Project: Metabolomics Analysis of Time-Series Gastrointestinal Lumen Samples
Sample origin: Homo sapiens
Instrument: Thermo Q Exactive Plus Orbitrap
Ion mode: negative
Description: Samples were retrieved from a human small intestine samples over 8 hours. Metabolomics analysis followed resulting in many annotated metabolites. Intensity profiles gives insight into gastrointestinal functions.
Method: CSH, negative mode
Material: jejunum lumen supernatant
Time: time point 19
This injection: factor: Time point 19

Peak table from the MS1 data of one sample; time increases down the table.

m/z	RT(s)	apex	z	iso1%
344.929	617	2.7e5	-	-
284.267	617	2.0e5	-	-
445.220	617	1.8e5	-	-
494.919	617	1.3e5	-	-
365.266	617	1.2e5	-	-
450.314	618	1.7e5	-	-
516.982	618	6.4e4	-	-
219.006	618	6.3e4	-	-
418.966	618	1.6e5	-	-
173.117	618	1.3e5	-	-
215.081	618	1.0e5	-	-
242.984	619	6.6e4	-	-
115.919	619	1.9e5	-	-
470.267	619	7.4e4	-	-
220.959	619	6.9e4	-	-
468.969	619	5.8e4	-	-
211.223	619	5.6e4	-	-
137.026	620	2.3e5	-	-
382.914	620	1.4e5	-	-
212.926	620	2.1e5	-	-
141.048	621	2.3e5	-	-
508.984	621	1.8e5	-	-
705.552	621	1.7e5	-	-
495.005	621	6.5e4	-	-
119.945	621	6.4e4	-	-
141.009	621	2.5e5	-	-
135.034	621	2.3e5	-	-
334.949	621	5.9e4	-	-
282.251	621	5.7e4	-	-
337.235	622	1.3e5	-	-
272.095	622	7.9e4	-	-
334.106	622	5.8e4	-	-
297.152	622	1.5e5	-	-
417.321	622	7.4e4	-	-
430.968	622	6.3e4	-	-
429.013	622	6.1e4	-	-
314.927	623	3.6e5	-	-
141.022	623	2.6e5	-	-
227.201	623	1.4e5	-	-
404.896	623	1.2e5	-	-
